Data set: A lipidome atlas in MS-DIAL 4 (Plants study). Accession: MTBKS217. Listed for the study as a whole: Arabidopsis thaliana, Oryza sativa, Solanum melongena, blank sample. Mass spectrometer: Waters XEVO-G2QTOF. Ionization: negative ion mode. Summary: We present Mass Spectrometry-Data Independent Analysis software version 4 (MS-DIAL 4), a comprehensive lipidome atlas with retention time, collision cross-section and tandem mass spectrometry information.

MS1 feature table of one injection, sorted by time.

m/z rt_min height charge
107.024 0.05 3.3e2 -
162.839 0.06 4.0e2 -
146.935 0.06 6.2e2 -
135.903 0.07 2.8e2 -
256.957 0.07 6.0e2 -
144.878 0.07 3.0e2 -
298.996 0.08 2.8e2 -
106.042 0.08 3.8e2 -
305.933 0.09 2.6e2 -
159.982 0.09 2.5e2 -
399.934 0.09 3.7e2 -
146.938 0.09 4.7e2 -
303.937 0.09 4.7e2 -
127.869 0.09 4.4e2 -
142.885 0.09 2.9e2 -
182.836 0.09 2.5e2 -
215.870 0.10 3.8e2 -
320.718 0.10 3.1e2 -
305.939 0.10 2.6e2 -
229.874 0.10 3.9e2 -
137.010 0.10 3.0e2 -
205.838 0.11 5.8e2 -
249.978 0.11 4.4e2 -
135.900 0.11 2.8e2 -
324.714 0.11 2.6e2 -
187.859 0.12 3.8e2 -
313.970 0.12 3.8e2 -
231.867 0.12 3.4e2 -
160.845 0.12 3.2e2 -
239.903 0.12 4.1e2 -
341.048 0.12 4.2e2 -
197.813 0.13 2.8e2 -
235.929 0.14 3.4e2 -
129.936 0.14 4.2e2 -
217.858 0.15 4.6e2 -
322.719 0.15 4.2e2 -
160.837 0.15 3.1e2 -
187.863 0.15 4.1e2 -
146.942 0.15 3.7e2 -
305.934 0.15 4.5e2 -
215.869 0.15 3.9e2 -
162.840 0.15 2.7e2 -
101.935 0.16 4.4e2 -
145.929 0.16 4.2e2 -
195.816 0.16 2.5e2 -
163.847 0.17 2.8e2 -
206.974 0.17 7.6e2 -
323.995 0.17 2.9e2 -
135.899 0.18 3.3e2 -
210.950 0.18 4.1e2 -
189.860 0.18 2.7e2 -
134.036 0.18 2.5e2 -
207.838 0.19 5.6e2 -
249.983 0.19 3.6e2 -
320.715 0.19 3.5e2 -
313.972 0.19 3.3e2 -
125.873 0.20 6.6e2 -
303.937 0.20 4.3e2 -
190.928 0.20 2.7e2 -
341.050 0.20 4.3e2 -
142.881 0.20 3.1e2 -
136.053 0.20 2.8e2 -
146.939 0.21 3.5e2 -
322.718 0.21 3.4e2 -
144.924 0.21 5.9e2 -
101.931 0.21 4.0e2 -
217.869 0.21 3.0e2 -
129.975 0.23 5.0e2 -
160.978 0.23 3.8e2 -
102.948 0.23 3.0e2 -
222.791 0.23 2.8e2 -
928.501 0.24 7.7e2 -
929.491 0.24 4.9e2 -
249.121 0.24 4.0e2 -
174.958 0.24 3.7e2 -
926.516 0.24 2.5e2 -
277.922 0.25 5.6e2 -
385.116 0.25 6.2e2 1
693.108 0.25 3.4e2 -
114.989 0.26 5.3e2 -
111.006 0.26 4.5e2 -
115.003 0.26 2.7e2 -
130.963 0.26 2.5e2 -
593.155 0.26 2.5e2 -
145.949 0.26 8.2e2 -
179.055 0.26 8.0e2 -
182.971 0.26 7.9e2 -
174.955 0.26 5.5e2 -
135.054 0.26 5.5e2 -
275.923 0.26 5.0e2 -
101.024 0.26 2.7e2 -
447.095 0.27 6.8e2 1
328.118 0.27 3.0e2 -
249.127 0.29 5.7e2 -
144.881 0.29 4.8e2 -
623.132 0.30 3.4e2 -
179.034 0.32 4.3e2 -
914.498 0.32 3.2e2 -
397.191 0.32 2.8e2 -
256.029 0.32 2.5e2 -
463.092 0.33 5.8e2 -
527.109 0.33 5.6e2 -
645.124 0.33 4.1e2 -
210.983 0.33 2.9e2 -
117.018 0.34 3.8e2 -
124.051 0.34 3.1e2 -
315.887 0.34 2.8e2 -
192.998 0.34 2.6e2 -
369.086 0.35 6.3e2 -
117.021 0.35 5.7e2 -
569.281 0.35 2.8e2 -
210.950 0.35 4.3e2 -
159.982 0.35 3.5e2 -
929.485 0.35 3.1e2 -
626.148 0.36 5.5e2 -
208.982 0.36 3.4e2 -
453.014 0.36 3.9e2 -
206.972 0.36 3.4e2 -
157.050 0.37 3.0e2 -
355.097 0.37 4.6e2 -
101.935 0.37 3.5e2 -
144.882 0.37 3.1e2 -
150.001 0.37 2.8e2 -
469.228 0.37 2.9e2 -
145.927 0.38 4.1e2 -
320.718 0.38 3.6e2 -
477.952 0.39 4.8e2 -
221.839 0.39 3.6e2 -
355.089 0.39 3.3e2 -
407.006 0.40 2.4e2 -
354.096 0.40 6.8e2 -
299.004 0.40 3.9e2 -
217.869 0.40 2.5e2 -
102.949 0.41 5.8e2 -
323.997 0.41 5.0e2 -
137.034 0.41 3.5e2 -
327.220 0.41 2.5e2 -
145.931 0.41 6.4e2 -
239.905 0.41 3.8e2 -
249.979 0.41 3.7e2 -
132.866 0.41 2.5e2 -
182.918 0.42 3.8e2 -
180.901 0.42 4.0e2 -
135.901 0.42 4.0e2 -
125.875 0.43 2.7e2 -
320.714 0.43 3.2e2 -
124.054 0.43 2.7e2 -
180.975 0.43 2.6e2 -
231.929 0.44 3.1e2 -
160.839 0.44 2.5e2 -
124.051 0.45 3.0e2 -
142.882 0.45 2.4e2 -
320.719 0.45 4.1e2 -
369.084 0.46 6.5e2 -
191.055 0.46 5.6e2 -
206.976 0.46 4.9e2 -
137.011 0.46 3.1e2 -
625.145 0.46 4.2e2 -
329.233 0.46 3.5e2 -
136.051 0.46 2.4e2 -
116.929 0.47 3.9e2 -
146.966 0.48 2.4e2 -
477.951 0.48 4.9e2 -
255.819 0.49 5.0e2 -
229.873 0.49 3.2e2 -
101.932 0.49 3.9e2 -
452.002 0.49 2.7e2 -
146.936 0.50 3.2e2 -
320.712 0.50 2.7e2 -
144.880 0.51 3.8e2 -
229.871 0.51 2.5e2 -
159.977 0.52 3.0e2 -
102.932 0.52 2.5e2 -
322.716 0.52 5.2e2 -
200.859 0.52 2.7e2 -
257.819 0.53 8.0e2 -
125.876 0.53 4.6e2 -
329.229 0.53 4.4e2 -
451.003 0.53 2.5e2 -
255.822 0.53 6.4e2 -
320.719 0.54 3.8e2 -
215.868 0.54 3.1e2 -
206.972 0.54 4.3e2 -
249.978 0.54 3.0e2 -
341.052 0.55 4.2e2 -
221.842 0.55 5.3e2 -
324.718 0.55 2.5e2 -
475.938 0.56 4.1e2 -
144.883 0.57 3.8e2 -
257.824 0.58 5.0e2 -
101.930 0.58 3.3e2 -
329.236 0.58 2.6e2 -
116.927 0.58 3.2e2 -
187.941 0.58 2.4e2 -
221.845 0.58 6.9e2 -
215.870 0.58 3.2e2 -
101.935 0.59 3.3e2 -
303.939 0.59 3.2e2 -
197.804 0.59 2.6e2 -
123.056 0.60 4.2e2 -
206.975 0.60 6.3e2 -
341.053 0.60 3.2e2 -
625.143 0.60 3.0e2 -
231.932 0.61 2.6e2 -
125.875 0.61 3.8e2 -
162.841 0.61 3.0e2 -
299.869 0.63 2.5e2 -
259.815 0.63 2.9e2 -
320.720 0.64 4.2e2 -
137.006 0.64 3.0e2 -
210.951 0.64 5.2e2 -
101.932 0.65 4.8e2 -
160.842 0.65 3.3e2 -
146.939 0.66 3.5e2 -
145.925 0.66 3.3e2 -
206.972 0.66 6.2e2 -
106.039 0.66 2.8e2 -
136.051 0.66 2.4e2 -
341.053 0.67 3.0e2 -
299.003 0.67 2.8e2 -
305.942 0.67 2.5e2 -
195.814 0.68 3.3e2 -
101.937 0.68 4.9e2 -
145.931 0.69 5.0e2 -
352.083 0.69 3.5e2 -
125.871 0.69 3.5e2 -
102.933 0.69 3.0e2 -
256.955 0.70 4.3e2 -
195.811 0.70 2.5e2 -
197.807 0.71 3.2e2 -
106.043 0.71 2.9e2 -
160.843 0.71 3.0e2 -
129.936 0.71 2.7e2 -
217.860 0.72 2.7e2 -
640.296 0.73 3.9e2 -
134.033 0.73 2.5e2 -
624.306 0.73 5.1e2 -
137.007 0.73 4.2e2 -
640.284 0.73 3.8e2 1
191.054 0.73 2.6e2 -
102.947 0.73 2.5e2 -
210.948 0.74 5.4e2 -
322.719 0.74 3.6e2 -
737.279 0.74 2.8e2 -
255.824 0.74 7.5e2 -
369.090 0.74 2.9e2 -
200.856 0.74 2.5e2 -
135.903 0.75 2.6e2 -
577.297 0.76 7.3e2 -
341.048 0.76 5.0e2 -
299.000 0.76 3.7e2 -
160.840 0.76 3.4e2 -
613.265 0.77 2.6e2 -
322.717 0.78 4.0e2 -
127.051 0.78 2.7e2 -
303.942 0.78 3.4e2 -
215.868 0.79 4.2e2 -
261.897 0.79 3.7e2 -
210.951 0.79 4.9e2 -
129.937 0.79 4.4e2 -
309.212 0.79 3.4e2 -
223.838 0.79 2.5e2 -
263.886 0.80 3.6e2 -
124.053 0.80 2.5e2 -
255.819 0.80 5.9e2 -
148.051 0.80 4.1e2 -
144.879 0.80 2.8e2 -
577.287 0.80 6.6e2 -
299.868 0.80 3.2e2 -
146.966 0.80 2.5e2 -
624.301 0.81 5.9e2 -
320.716 0.81 4.5e2 -
146.940 0.81 3.6e2 -
116.929 0.81 3.2e2 -
134.036 0.81 2.8e2 -
206.974 0.81 7.0e2 -
231.937 0.82 2.9e2 -
124.055 0.82 3.7e2 -
127.872 0.82 3.4e2 -
142.882 0.82 2.8e2 -
309.207 0.83 4.6e2 -
200.852 0.83 2.7e2 -
195.813 0.83 2.4e2 -
255.821 0.83 4.8e2 -
341.051 0.83 3.2e2 -
320.720 0.84 3.0e2 -
257.820 0.84 7.5e2 -
150.066 0.84 3.5e2 -
694.341 0.85 3.5e2 -
217.862 0.85 3.3e2 -
160.843 0.85 2.5e2 -
299.870 0.85 2.5e2 -
101.937 0.86 4.0e2 -
299.009 0.86 3.4e2 -
718.269 0.86 2.8e2 -
703.329 0.86 2.7e2 -
679.320 0.86 2.4e2 -
322.711 0.87 3.5e2 -
256.960 0.88 5.7e2 -
735.262 0.88 2.9e2 -
231.934 0.88 2.6e2 -
780.145 0.89 5.1e2 1
744.167 0.89 4.4e2 -
210.948 0.90 6.2e2 -
263.890 0.90 3.3e2 -
159.978 0.91 2.7e2 -
221.840 0.92 6.6e2 -
717.264 0.92 5.0e2 -
658.281 0.92 3.1e2 -
297.872 0.92 2.8e2 -
620.295 0.93 5.8e2 -
719.218 0.93 5.6e2 -
746.158 0.93 4.1e2 -
733.293 0.93 3.7e2 1
135.901 0.93 2.8e2 -
754.193 0.94 3.2e2 -
256.956 0.95 5.7e2 -
764.223 0.95 4.4e2 -
299.005 0.95 4.2e2 -
322.723 0.95 3.3e2 -
134.036 0.95 2.7e2 -
178.978 0.96 5.1e2 -
352.078 0.96 3.3e2 -
261.891 0.97 4.9e2 -
173.926 0.97 2.8e2 -
207.838 0.98 3.1e2 -
106.042 0.99 3.2e2 -
125.873 0.99 2.5e2 -
265.149 0.99 5.7e2 -
144.884 1.00 3.6e2 -
255.824 1.01 8.0e2 -
341.914 1.01 4.8e2 -
299.872 1.01 3.5e2 -
297.869 1.01 3.2e2 -
229.875 1.01 2.8e2 -
102.930 1.01 2.8e2 -
523.251 1.02 4.4e2 -
259.816 1.02 3.1e2 -
195.811 1.02 3.0e2 -
142.882 1.02 2.6e2 -
148.051 1.02 2.5e2 -
485.278 1.02 2.7e2 -
146.941 1.02 2.6e2 -
521.255 1.02 7.4e2 -
491.252 1.02 6.4e2 1
197.808 1.02 3.2e2 -
187.864 1.02 3.2e2 -
116.931 1.02 3.0e2 -
318.722 1.02 2.7e2 -
182.837 1.02 2.6e2 -
263.888 1.02 2.5e2 -
311.228 1.03 5.7e2 -
249.975 1.03 2.6e2 -
124.053 1.03 3.7e2 -
205.838 1.03 2.5e2 -
221.846 1.04 6.0e2 -
320.720 1.04 3.0e2 -
134.037 1.04 2.8e2 -
548.271 1.05 7.8e2 -
146.937 1.05 3.3e2 -
593.271 1.05 2.9e2 -
162.838 1.05 2.8e2 -
101.936 1.05 4.2e2 -
178.979 1.05 3.8e2 -
129.939 1.05 3.0e2 -
297.873 1.05 2.5e2 -
195.811 1.06 4.4e2 -
485.280 1.06 4.3e2 -
259.813 1.06 2.6e2 -
263.892 1.06 2.4e2 -
610.144 1.06 3.3e2 -
311.222 1.07 6.0e2 -
210.952 1.07 4.0e2 -
695.357 1.07 3.7e2 -
549.272 1.07 2.5e2 -
680.326 1.07 3.4e2 -
305.936 1.08 3.4e2 -
101.932 1.08 5.3e2 -
197.809 1.08 4.2e2 -
123.055 1.08 2.9e2 -
231.929 1.08 2.9e2 -
221.842 1.09 7.3e2 -
679.325 1.09 4.9e2 -
578.277 1.09 3.7e2 -
205.842 1.09 3.9e2 -
160.843 1.09 3.2e2 -
523.264 1.09 2.7e2 -
401.924 1.09 2.6e2 -
200.860 1.10 2.8e2 -
299.871 1.10 2.7e2 -
145.925 1.10 5.1e2 -
320.716 1.10 4.8e2 -
146.941 1.10 4.1e2 -
259.818 1.10 4.1e2 -
303.943 1.10 4.0e2 -
277.179 1.10 3.4e2 -
159.976 1.10 2.6e2 -
197.807 1.11 3.5e2 -
215.871 1.11 3.7e2 -
263.892 1.11 2.7e2 -
